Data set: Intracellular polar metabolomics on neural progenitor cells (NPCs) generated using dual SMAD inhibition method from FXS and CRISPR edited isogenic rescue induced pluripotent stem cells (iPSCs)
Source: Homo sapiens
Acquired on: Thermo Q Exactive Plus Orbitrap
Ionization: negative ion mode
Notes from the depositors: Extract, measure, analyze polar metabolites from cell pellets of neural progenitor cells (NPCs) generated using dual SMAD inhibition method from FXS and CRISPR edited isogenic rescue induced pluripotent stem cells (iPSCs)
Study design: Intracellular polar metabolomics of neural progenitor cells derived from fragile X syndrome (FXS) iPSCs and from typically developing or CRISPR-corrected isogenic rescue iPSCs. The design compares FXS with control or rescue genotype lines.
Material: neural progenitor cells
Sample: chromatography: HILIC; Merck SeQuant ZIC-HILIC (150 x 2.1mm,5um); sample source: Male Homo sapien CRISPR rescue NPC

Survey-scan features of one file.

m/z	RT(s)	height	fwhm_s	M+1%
164.082	358	1.7e5	14	-
132.019	358	1.6e5	19	-
103.002	358	1.5e5	16	-
176.082	358	1.2e5	9	-
142.040	358	8.9e4	6	-
190.061	358	8.7e4	11	-
171.077	358	8.7e4	23	-
153.030	358	8.6e4	6	-
164.034	358	8.3e4	13	-
397.989	360	4.9e5	14	23
149.071	360	1.2e5	11	-
164.071	360	1.1e5	29	-
475.966	360	8.5e4	14	-
146.054	363	1.7e5	13	-
104.024	363	1.1e5	9	-
143.070	363	1.0e5	34	-
140.045	363	9.2e4	7	-
158.054	363	8.7e4	6	-
172.949	363	8.4e4	13	-
203.067	364	1.3e5	17	-
173.008	364	1.1e5	17	-
188.093	364	1.0e5	23	-
111.044	364	8.9e4	14	-
144.056	366	5.2e5	24	-
133.040	366	3.4e5	23	-
135.066	366	1.7e5	16	-
170.081	366	1.4e5	78	-
205.072	366	1.4e5	13	-
211.073	366	1.3e5	21	-
176.046	366	1.2e5	6	-
153.066	366	1.1e5	44	-
213.077	366	1.0e5	11	-
177.066	366	9.2e4	23	-
180.077	366	9.1e4	9	-
181.061	366	8.5e4	13	-
192.066	367	9.6e4	7	-
126.935	368	5.8e5	6	-
128.932	368	4.8e5	6	-
77.968	368	4.4e5	100	-
212.075	368	1.8e5	108	-
185.111	368	1.0e5	29	-
411.090	368	9.3e4	80	-
116.927	370	4.1e5	36	-
134.041	370	2.6e5	9	-
94.991	370	8.9e4	16	-
168.049	371	1.1e5	17	-
172.949	371	1.0e5	7	-
156.066	371	1.0e5	26	-
89.013	371	9.5e4	7	-
135.944	373	4.8e5	51	-
194.939	373	3.1e5	46	-
108.995	373	2.8e5	16	-
137.939	373	2.2e5	51	-
133.051	374	8.4e5	21	-
134.035	374	8.3e5	4	-
113.034	374	3.4e5	16	-
97.039	374	2.9e5	6	-
94.003	374	2.7e5	4	-
119.024	374	2.6e5	6	-
116.024	374	2.5e5	7	-
110.974	374	2.5e5	84	-
76.003	374	2.3e5	4	-
134.071	374	2.2e5	6	-
150.030	374	2.1e5	7	-
161.082	374	1.8e5	13	-
205.072	374	1.3e5	10	-
153.030	374	1.3e5	17	-
110.043	374	1.2e5	6	-
146.054	374	1.2e5	13	-
140.045	374	1.2e5	6	-
199.073	374	1.2e5	6	-
176.046	374	1.1e5	13	-
176.082	374	1.1e5	7	-
206.046	374	9.5e4	17	-
215.056	374	9.3e4	19	-
191.093	374	9.2e4	13	-
162.030	374	8.8e4	6	-
164.034	374	8.7e4	14	-
108.032	374	8.5e4	7	-
172.051	374	8.5e4	6	-
161.036	374	8.4e4	14	-
194.905	376	5.4e5	84	-
157.024	376	2.2e5	14	-
192.033	376	1.9e5	21	-
123.901	376	1.4e5	49	-
193.090	376	1.1e5	17	-
313.931	376	9.9e4	74	-
311.169	377	7.4e5	81	-
339.200	377	3.4e5	77	-
145.013	377	1.9e5	20	-
96.983	378	2.6e5	144	-
173.008	378	1.1e5	51	-
129.031	380	8.2e5	66	-
325.184	380	6.9e5	83	-
294.888	380	2.2e5	37	-
180.033	380	1.6e5	26	-
178.050	380	1.2e5	84	-
137.986	380	1.2e5	54	-
191.019	381	4.9e5	21	-
370.869	381	2.9e5	37	28
148.014	381	1.2e5	68	-
151.025	381	1.1e5	17	-
177.066	381	9.5e4	10	-
133.045	381	8.5e4	6	-
326.188	383	1.6e5	80	-
134.959	383	9.7e4	30	-
192.066	383	8.9e4	9	-
71.012	384	5.5e5	98	-
144.029	384	9.6e4	9	-
152.995	386	3.9e5	14	-
297.153	386	3.0e5	82	26
103.002	386	1.5e5	14	-
293.891	387	3.2e5	39	-
311.902	387	2.3e5	34	6
290.037	387	2.0e5	12	-
134.972	387	1.1e5	11	-
156.951	387	8.8e4	23	-
134.051	388	2.9e5	36	-
81.044	391	9.1e5	10	-
82.040	391	8.6e5	10	-
105.045	391	8.5e5	24	-
124.050	391	8.4e5	6	-
150.066	391	8.2e5	21	-
108.019	391	7.8e5	6	-
110.035	391	7.3e5	7	-
147.067	391	7.0e5	23	-
162.066	391	5.9e5	21	-
99.019	391	5.8e5	7	-
189.077	391	5.7e5	23	-
95.024	391	5.1e5	13	-
177.077	391	5.0e5	14	-
187.062	391	4.7e5	18	-
138.066	391	4.3e5	16	-
146.035	391	4.1e5	20	-
173.082	391	4.0e5	17	-
94.003	391	3.8e5	6	-
213.089	391	3.7e5	20	-
119.024	391	3.5e5	23	-
166.061	391	3.3e5	9	-
139.050	391	3.0e5	23	-
123.019	391	3.0e5	17	-
134.071	391	3.0e5	16	-
138.030	391	3.0e5	6	-
108.055	391	2.9e5	17	-
152.045	391	2.9e5	21	-
116.024	391	2.9e5	20	-
120.019	391	2.8e5	13	-
111.055	391	2.8e5	21	-
150.030	391	2.8e5	20	-
148.062	391	2.8e5	9	-
200.093	391	2.8e5	14	-
135.066	391	2.7e5	6	-
96.055	391	2.6e5	16	-
212.093	391	2.6e5	16	-
96.008	391	2.6e5	11	-
76.003	391	2.6e5	7	-
115.014	391	2.5e5	4	-
97.039	391	2.5e5	23	-
191.057	391	2.5e5	17	-
119.060	391	2.4e5	21	-
133.059	391	2.4e5	23	-
200.057	391	2.3e5	17	-
140.045	391	2.2e5	6	-
165.077	391	2.1e5	21	-
205.072	391	2.1e5	14	-
203.093	391	2.0e5	18	-
132.019	391	2.0e5	14	-
239.105	391	1.8e5	25	-
98.035	391	1.7e5	7	-
137.046	391	1.7e5	6	-
199.073	391	1.6e5	10	-
135.019	391	1.5e5	16	-
79.029	391	1.4e5	6	-
162.030	391	1.3e5	21	-
212.057	391	1.2e5	10	-
188.093	391	1.2e5	6	-
149.071	391	1.2e5	58	-
215.093	391	1.2e5	36	-
95.060	391	1.2e5	14	-
100.003	391	1.1e5	7	-
206.067	391	1.1e5	7	-
213.077	391	1.1e5	21	-
180.077	391	1.1e5	7	-
93.044	391	1.1e5	11	-
170.046	391	1.1e5	30	-
165.040	391	9.3e4	7	-
156.943	393	4.4e5	77	-
167.057	393	1.4e5	61	-
153.055	393	1.1e5	13	-
154.086	393	9.3e4	11	-
204.066	393	9.3e4	20	-
158.045	394	5.3e5	19	-
140.071	394	2.3e5	101	-
187.097	394	1.5e5	27	-
133.991	394	8.9e4	36	-
195.905	394	8.9e4	46	-
95.012	396	1.6e5	31	-
227.104	396	1.5e5	40	-
142.040	396	1.5e5	21	-
94.983	396	1.4e5	7	-
